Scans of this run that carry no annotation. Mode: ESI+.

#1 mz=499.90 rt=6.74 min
idx;m/z;RelativeIntensity
1;90.98;6
2;158.96;18
3;184.89;10
4;189.40;5
5;201.09;7
6;226.95;100
7;227.96;5
8;294.94;8
9;362.93;24
10;430.91;8
11;434.01;7
12;436.86;5
13;456.85;5
14;457.04;5
15;496.57;67
16;497.32;5
17;497.58;43
18;498.29;6

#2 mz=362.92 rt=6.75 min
idx;m/z;RelativeIntensity
1;48.65;6
2;60.78;4
3;90.97;4
4;132.18;5
5;140.07;6
6;151.95;4
7;158.97;85
8;159.97;5
9;226.95;100
10;247.21;5
11;292.14;4
12;296.87;5
13;303.24;5
14;328.27;5
15;360.25;5
16;361.21;7
17;361.24;6
18;363.24;14

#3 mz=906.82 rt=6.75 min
idx;m/z;RelativeIntensity
1;158.96;21
2;226.95;100
3;294.94;10
4;362.93;18
5;430.91;10
6;446.91;10
7;498.90;11
8;566.90;11
9;579.81;9
10;607.27;10
11;608.25;11
12;625.27;12
13;634.87;15
14;702.87;32
15;767.52;9
16;770.86;31
17;838.85;18
18;903.57;10

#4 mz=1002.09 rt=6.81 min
idx;m/z;RelativeIntensity
1;216.92;6
2;226.95;17
3;326.90;6
4;430.91;7
5;456.84;12
6;494.57;100
7;494.65;6
8;495.11;6
9;495.57;28
10;496.58;15
11;522.60;9
12;566.89;6
13;702.90;10
14;838.83;7
15;862.79;7
16;887.76;6
17;932.71;6
18;941.97;6

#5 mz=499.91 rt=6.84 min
idx;m/z;RelativeIntensity
1;65.82;6
2;133.06;5
3;158.97;30
4;159.97;5
5;184.89;5
6;226.95;100
7;227.95;7
8;294.94;9
9;362.93;19
10;388.85;5
11;404.37;5
12;416.97;5
13;418.37;5
14;430.91;9
15;496.57;55
16;497.35;7
17;497.58;12
18;498.30;5

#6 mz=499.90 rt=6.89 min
idx;m/z;RelativeIntensity
1;158.96;25
2;162.94;7
3;171.19;6
4;184.89;9
5;226.95;100
6;227.95;8
7;230.93;6
8;294.94;9
9;362.93;38
10;430.91;10
11;430.93;7
12;431.93;5
13;437.20;5
14;496.57;13
15;496.83;7
16;497.34;6
17;497.57;11
18;498.33;6

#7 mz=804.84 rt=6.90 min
idx;m/z;RelativeIntensity
1;146.13;11
2;152.81;12
3;158.96;18
4;214.00;9
5;226.95;100
6;227.01;9
7;279.48;12
8;285.86;12
9;362.93;27
10;400.91;10
11;430.92;27
12;498.90;23
13;500.93;10
14;566.90;19
15;734.66;16
16;758.81;14
17;780.92;10
18;804.71;32

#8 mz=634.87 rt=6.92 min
idx;m/z;RelativeIntensity
1;158.96;44
2;226.95;100
3;249.21;5
4;294.94;18
5;312.30;5
6;362.93;63
7;363.93;7
8;364.93;7
9;365.94;5
10;428.93;5
11;430.91;91
12;431.91;9
13;432.91;12
14;437.18;5
15;498.90;20
16;566.89;9
17;598.39;6
18;633.16;8

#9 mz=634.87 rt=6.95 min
idx;m/z;RelativeIntensity
1;158.96;38
2;160.97;7
3;215.31;8
4;226.95;100
5;294.93;23
6;362.93;72
7;363.93;15
8;364.94;7
9;365.95;7
10;430.91;70
11;432.91;8
12;466.87;7
13;469.20;7
14;498.91;16
15;566.89;15
16;631.99;7
17;634.50;8
18;634.88;11

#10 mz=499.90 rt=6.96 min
idx;m/z;RelativeIntensity
1;90.98;7
2;153.29;6
3;158.96;23
4;184.89;10
5;200.86;7
6;226.95;100
7;226.99;7
8;227.95;8
9;228.95;6
10;230.55;6
11;294.94;12
12;320.87;13
13;353.28;7
14;362.93;18
15;467.78;6
16;496.57;19
17;497.57;7
18;497.63;7

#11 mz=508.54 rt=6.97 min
idx;m/z;RelativeIntensity
1;149.07;4
2;158.96;5
3;226.96;6
4;256.27;14
5;270.32;4
6;284.29;16
7;294.94;5
8;335.15;5
9;362.92;10
10;369.39;6
11;371.16;5
12;371.88;5
13;427.34;7
14;430.90;5
15;435.89;5
16;437.88;5
17;508.33;5
18;508.54;100

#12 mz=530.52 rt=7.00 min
idx;m/z;RelativeIntensity
1;122.92;2
2;158.97;7
3;203.91;2
4;207.96;2
5;226.95;32
6;227.96;3
7;294.94;6
8;352.35;3
9;354.09;2
10;356.06;2
11;362.93;10
12;398.36;4
13;430.91;9
14;431.91;4
15;496.33;3
16;528.46;3
17;530.36;2
18;530.53;100

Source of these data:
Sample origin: Cyanobacteria
Instrument: maXis
Preparation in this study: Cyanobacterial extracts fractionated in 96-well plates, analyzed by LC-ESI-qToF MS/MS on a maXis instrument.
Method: LC-ESI-qToF MS/MS, maXis
Dataset: Cyanobacteria
Accession: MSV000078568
